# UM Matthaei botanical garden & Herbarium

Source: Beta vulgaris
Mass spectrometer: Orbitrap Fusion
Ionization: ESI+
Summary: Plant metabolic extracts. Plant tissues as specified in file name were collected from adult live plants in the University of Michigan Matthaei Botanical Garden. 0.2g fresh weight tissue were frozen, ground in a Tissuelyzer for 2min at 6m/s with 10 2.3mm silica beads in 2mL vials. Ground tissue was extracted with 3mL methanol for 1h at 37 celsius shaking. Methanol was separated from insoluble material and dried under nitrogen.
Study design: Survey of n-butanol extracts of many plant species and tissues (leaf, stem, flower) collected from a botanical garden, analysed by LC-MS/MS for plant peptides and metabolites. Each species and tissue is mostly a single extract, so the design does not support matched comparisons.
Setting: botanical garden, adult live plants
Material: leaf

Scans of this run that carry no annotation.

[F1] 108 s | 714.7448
{"peaks": [[73.917, 4], [92.908, 3], [122.925, 94], [143.112, 3], [153.150, 4], [164.171, 3], [190.912, 36], [206.886, 30], [242.924, 4], [258.899, 60], [274.873, 100], [290.846, 7], [326.886, 4], [342.862, 6], [394.874, 4], [408.027, 3], [410.851, 4]]}

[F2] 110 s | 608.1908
{"peaks": [[134.033, 21], [266.075, 100], [271.846, 2], [365.105, 50]]}

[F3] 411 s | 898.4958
{"peaks": [[108.007, 6], [194.080, 7], [248.090, 7], [266.103, 41], [426.104, 9], [442.133, 18], [753.015, 7], [898.492, 100]]}

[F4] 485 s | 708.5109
{"peaks": [[439.204, 11], [495.266, 94], [551.328, 100], [607.391, 88], [663.453, 61]]}

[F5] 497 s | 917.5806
{"peaks": [[465.225, 3], [477.261, 3], [480.254, 5], [503.244, 20], [517.221, 3], [520.251, 5], [521.254, 14], [545.216, 3], [547.233, 11], [551.266, 59], [552.275, 39], [561.214, 4], [565.245, 36], [579.261, 67], [580.268, 9], [589.233, 2], [605.233, 3], [606.247, 16], [607.254, 52], [621.233, 10], [638.266, 4], [639.281, 100], [799.551, 9], [830.565, 5], [858.559, 4], [885.550, 45], [899.523, 4], [917.573, 54]]}
